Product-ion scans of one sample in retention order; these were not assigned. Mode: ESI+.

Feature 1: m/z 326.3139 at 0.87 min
95.0864 6; 103.0756 6; 111.1181 5; 123.1178 5; 125.1335 4; 133.0110 5; 135.1150 4; 139.1121 6; 139.1473 4; 155.1776 5; 177.1609 4; 190.8770 5; 191.1735 5; 223.1982 5; 267.2670 12; 268.2661 4; 284.0943 4; 285.2767 100; 286.2806 13; 301.1413 5; 303.2833 30; 304.2903 12

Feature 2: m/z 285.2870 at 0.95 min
95.0835 25; 97.1064 27; 101.0601 22; 103.0760 100; 105.0666 27; 107.0835 39; 109.0991 65; 111.0784 34; 111.1161 40; 113.1299 28; 117.0904 25; 118.0943 46; 125.0985 33; 125.1292 28; 126.0985 23; 127.1096 28; 129.0898 27; 135.1176 48; 139.1119 25; 144.1064 33; 146.1278 31; 149.1334 37; 153.1278 23; 153.1953 23; 157.1205 34; 163.1452 29; 173.1560 74; 187.1650 23; 201.1834 23; 215.2008 33; 223.2006 24; 243.2364 23; 247.2395 35; 259.8572 28; 261.2083 23; 265.2560 30

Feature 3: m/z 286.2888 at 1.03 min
93.0722 49; 97.0997 54; 98.0649 46; 103.0756 93; 107.0876 44; 111.0784 44; 115.0740 68; 121.1013 39; 131.1054 63; 135.1170 53; 137.1309 40; 139.1068 77; 140.1130 39; 145.1211 42; 163.1532 46; 164.1512 42; 167.1384 98; 168.1455 39; 173.1536 100; 177.1441 42; 177.1653 65; 181.1634 40; 187.1709 39; 189.1671 39; 195.1747 61; 201.1856 39; 203.1940 42; 208.9418 46; 213.7687 40; 215.1949 81; 221.1951 42; 243.2326 39; 261.2565 42; 265.0525 39; 265.2480 46; 268.9672 39

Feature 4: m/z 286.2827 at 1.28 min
89.0579 45; 96.0923 29; 101.0578 17; 103.0740 26; 104.0810 23; 111.1150 22; 113.0631 21; 117.0899 20; 123.1206 20; 125.0934 41; 125.1266 24; 143.1153 29; 145.1254 22; 149.1325 16; 153.1235 21; 154.1294 22; 157.1275 17; 163.1488 22; 185.1643 24; 188.1976 22; 195.1723 25; 201.1857 33; 205.9360 24; 215.2002 18; 229.2111 21; 233.2096 24; 247.2489 25; 248.2346 22; 251.1311 22; 262.2472 23; 265.2487 35; 268.2608 15; 284.2689 27; 286.2788 100

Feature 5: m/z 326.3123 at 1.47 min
95.0854 7; 103.0708 6; 111.1160 7; 123.1179 6; 135.1220 9; 137.1309 5; 141.1668 7; 153.1214 6; 201.9121 6; 229.2144 6; 244.2411 7; 267.2673 16; 285.2755 100; 286.0749 6; 286.2822 37; 287.2817 4; 293.1665 6; 301.9147 6; 303.2878 11; 306.9307 6

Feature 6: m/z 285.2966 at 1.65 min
89.0917 46; 97.1104 40; 101.0564 42; 103.0740 46; 106.0778 62; 117.0905 67; 123.1180 54; 129.0876 42; 139.1108 52; 143.1166 54; 145.1228 42; 150.1349 44; 153.1265 81; 154.1319 52; 159.1412 27; 163.1501 67; 167.1468 40; 173.1534 100; 177.1654 69; 187.1667 85; 188.1731 42; 193.1860 44; 199.1701 44; 201.1820 75; 205.1913 42; 219.1857 31; 226.9538 42; 229.2087 67; 233.1991 42; 243.2292 42; 247.2387 42; 248.2419 48; 265.2535 50

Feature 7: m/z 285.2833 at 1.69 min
89.0597 22; 95.0912 26; 101.0575 27; 103.0748 100; 109.0996 26; 111.0816 27; 111.1161 24; 112.0885 26; 117.0878 19; 121.0946 21; 125.1403 25; 129.0939 24; 135.1160 37; 137.1308 33; 139.1086 20; 149.1304 47; 150.9911 25; 159.1361 44; 167.1457 25; 168.0965 22; 173.1513 18; 177.1668 22; 182.1698 25; 187.1679 21; 195.1762 18; 201.1838 40; 215.1935 28; 223.2031 24; 227.2382 25; 229.2182 19; 230.2330 21; 243.2417 24; 247.2422 22; 261.2371 21; 262.9043 27; 265.2560 19

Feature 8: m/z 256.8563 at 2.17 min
103.0784 43; 111.0447 29; 123.1162 89; 126.0960 34; 143.0961 31; 147.1122 29; 157.1202 39; 162.0731 29; 169.0979 56; 169.9314 30; 173.1499 33; 185.1576 34; 187.1677 33; 193.1342 56; 194.1360 34; 199.0322 30; 202.1097 34; 215.1980 31; 217.0305 29; 219.1863 31; 224.1585 31; 229.0492 19; 229.9312 27; 236.1620 31; 236.9632 30; 237.0091 31; 238.1705 33; 239.1437 27; 254.9509 27; 256.8531 100

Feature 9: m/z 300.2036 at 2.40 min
103.0755 6; 109.1018 7; 123.1159 10; 173.1562 5; 193.1364 5; 221.2280 5; 239.2363 10; 257.2469 100; 258.2505 19; 259.2506 5; 275.2574 24; 276.2573 7

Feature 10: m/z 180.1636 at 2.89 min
89.0628 7; 100.9899 10; 101.0960 24; 107.0704 60; 119.0529 15; 126.0445 38; 127.0470 5; 128.0588 14; 129.0222 6; 131.0374 8; 132.0629 10; 141.0647 8; 145.0165 7; 147.0317 5; 148.0381 4; 153.0687 11; 154.0743 46; 154.1444 4; 163.0284 17; 163.1325 100; 164.1357 11; 169.0976 4; 175.0639 5

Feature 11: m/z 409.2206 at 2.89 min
113.0274 12; 131.0373 20; 149.0479 9; 167.0612 6; 175.0606 7; 185.1149 5; 202.0883 4; 219.0904 7; 237.1039 5; 247.0853 100; 248.0871 20; 249.0882 5; 265.0935 33; 266.1074 7; 268.0716 5; 363.2067 13; 364.2063 5

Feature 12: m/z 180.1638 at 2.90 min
89.0603 5; 101.0444 7; 101.0944 21; 107.0694 77; 108.0722 11; 109.0780 6; 110.0479 6; 112.0276 5; 119.0542 11; 125.0337 6; 126.0434 26; 128.0584 25; 131.0397 16; 132.0607 13; 138.9834 5; 145.0165 16; 145.1229 9; 149.0480 5; 153.0682 14; 154.0739 81; 155.0714 6; 157.0508 9; 158.9688 4; 160.0896 16; 160.1731 6; 163.0284 14; 163.1326 100; 163.9391 5; 164.1346 11; 165.1377 18; 169.0975 9; 175.0638 14

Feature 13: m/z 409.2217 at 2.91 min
108.9971 7; 111.0114 8; 113.0248 29; 113.9634 6; 129.0214 9; 131.0377 32; 147.0332 7; 149.0498 11; 158.0640 10; 165.0396 8; 167.0547 6; 175.0389 7; 175.0679 6; 185.1135 6; 186.1143 8; 189.9911 7; 201.0792 19; 201.1052 7; 219.0947 5; 220.1025 7; 221.1006 8; 237.1000 7; 242.9630 7; 247.0862 100; 248.0878 20; 249.0060 6; 249.0910 5; 255.0850 7; 259.0647 7; 265.0977 35; 266.0972 7; 267.0958 6; 284.1048 6; 363.2028 9; 364.2129 6; 407.1637 7

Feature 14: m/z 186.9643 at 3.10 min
96.9595 5; 97.9900 7; 117.9788 8; 130.0083 6; 135.9513 6; 143.9954 6; 147.0279 5; 151.0740 5; 162.9105 4; 163.1137 11; 169.1235 4; 171.0633 6; 184.9603 6; 185.1142 100

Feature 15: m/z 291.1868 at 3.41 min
101.0606 14; 109.0656 7; 111.0451 22; 129.0541 23; 131.0602 6; 137.0983 11; 149.0358 6; 155.9812 6; 171.8784 6; 175.0554 6; 183.1017 32; 201.1116 100; 202.1177 12; 208.9476 5; 217.0267 9; 223.0927 10; 224.0968 4; 226.9447 6; 243.0864 12; 253.0599 5; 257.1626 14; 273.1711 37; 274.1743 12; 289.0927 5

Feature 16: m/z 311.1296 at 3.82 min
105.0341 8; 160.9922 12; 179.0007 10; 197.0143 13; 214.0757 20; 214.2166 5; 215.0239 10; 223.0801 100; 224.0850 7; 225.0779 6; 232.0857 24; 233.0818 7; 269.0648 9; 283.0709 8; 301.0382 6

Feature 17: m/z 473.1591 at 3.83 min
117.0036 6; 160.9911 21; 179.0030 16; 180.0085 5; 182.0706 6; 197.0109 23; 213.1413 5; 215.0204 8; 233.0350 15; 252.9650 5; 279.0542 50; 280.0495 4; 280.0725 5; 280.3172 5; 281.0356 6; 297.0631 100; 298.0691 16; 299.0786 7; 301.0589 6; 315.0732 5; 317.0584 6; 321.0853 6; 330.0862 12; 370.0393 6; 374.0967 5; 427.1404 6; 441.1583 5; 473.1624 7

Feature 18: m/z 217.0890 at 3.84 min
105.0325 100; 140.9144 49; 171.0974 56; 178.9987 63; 193.0092 59; 198.0130 46; 201.1080 49; 215.0948 66; 215.1500 59

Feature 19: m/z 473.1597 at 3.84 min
105.0340 7; 160.9899 29; 179.0000 21; 197.0122 19; 198.0186 13; 215.0220 38; 273.9791 10; 279.0538 70; 280.0581 18; 280.2341 9; 281.0534 12; 282.0643 9; 296.0539 8; 297.0638 100; 297.1290 8; 298.0634 14; 299.0682 8; 315.0766 22; 328.8522 9; 445.1629 7

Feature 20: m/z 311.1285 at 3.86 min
105.0330 4; 160.9919 6; 178.9997 16; 190.0020 6; 197.0078 11; 201.0798 10; 214.0754 20; 215.0284 4; 223.0803 100; 224.0770 6; 232.0903 13; 234.0894 8; 253.2497 6; 255.0373 8; 257.9866 5; 266.0714 7; 269.0677 5; 271.2573 6; 273.8837 8; 275.0332 6; 283.0730 6; 289.0290 7; 292.1737 7; 295.1270 7; 298.0756 6; 302.0395 6; 305.0381 7; 309.1326 11

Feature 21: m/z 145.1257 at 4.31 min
103.0746 100; 104.0766 21; 109.1000 64; 110.1031 30; 115.0757 53; 117.0900 71; 118.0887 15; 122.0198 20; 126.0383 20; 127.1111 20; 131.0285 23

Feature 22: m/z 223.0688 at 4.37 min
105.0035 26; 151.0210 26; 152.9987 29; 160.9517 28; 161.1258 28; 178.9962 30; 182.9841 24; 185.1122 24; 189.0196 26; 191.0075 28; 194.9893 23; 196.9768 69; 202.9789 23; 207.0334 95; 208.0265 40; 209.0108 56; 210.0096 22; 214.9915 26; 219.0892 26; 223.0662 100

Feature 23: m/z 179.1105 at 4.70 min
105.0312 7; 115.9631 6; 117.0650 5; 117.9325 5; 123.0441 16; 139.0328 6; 139.9650 7; 145.1210 6; 147.0319 6; 160.9946 10; 161.0951 13; 162.0964 19; 163.1341 12; 176.9857 7; 179.1070 100

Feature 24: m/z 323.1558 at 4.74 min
105.0330 15; 109.1011 5; 137.1288 5; 177.0907 100; 178.0939 5; 195.0977 5; 201.1099 15; 202.1104 5; 203.9348 4; 209.0888 5; 246.8744 4; 280.2179 5; 285.0846 4; 285.2817 5; 287.2337 4; 288.1408 4; 294.9436 4

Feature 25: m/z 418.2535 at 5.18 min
101.0610 6; 107.0859 9; 119.0852 79; 120.0880 23; 135.0782 9; 136.0835 7; 175.1097 4; 183.0993 5; 191.1023 6; 201.1114 12; 251.1270 7; 273.1651 5; 380.1774 4; 401.2151 100; 402.2189 26; 416.2214 7

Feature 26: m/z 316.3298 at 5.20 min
138.1010 90; 177.0938 100; 207.1609 100

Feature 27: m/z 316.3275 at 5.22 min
105.0311 56; 149.0624 100; 175.0757 68; 177.0910 39; 261.0799 49; 283.7731 59; 292.1499 49

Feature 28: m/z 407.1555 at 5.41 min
130.0070 43; 205.0034 34; 255.1612 36; 323.1664 100; 325.1561 29; 341.1715 32; 358.9262 36; 380.8489 34

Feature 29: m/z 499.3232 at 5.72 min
252.1331 100; 266.1111 32; 279.0674 46; 309.1855 49; 311.1902 44; 394.1907 46; 425.8640 46; 456.6769 66; 497.6739 51

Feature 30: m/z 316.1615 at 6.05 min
105.0344 17; 106.0397 6; 123.0431 5; 149.0658 5; 177.0899 100; 178.0931 20; 179.0971 6; 252.9113 6; 254.9516 5

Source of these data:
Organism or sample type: Homo sapiens
Mass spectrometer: maXis
Preparation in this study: Skin swab extracts analysed by LC-MS/MS on a Bruker maXis qTOF; reference samples (standards, microbial cultures) run in the same way.
This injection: material: skin swab
Project: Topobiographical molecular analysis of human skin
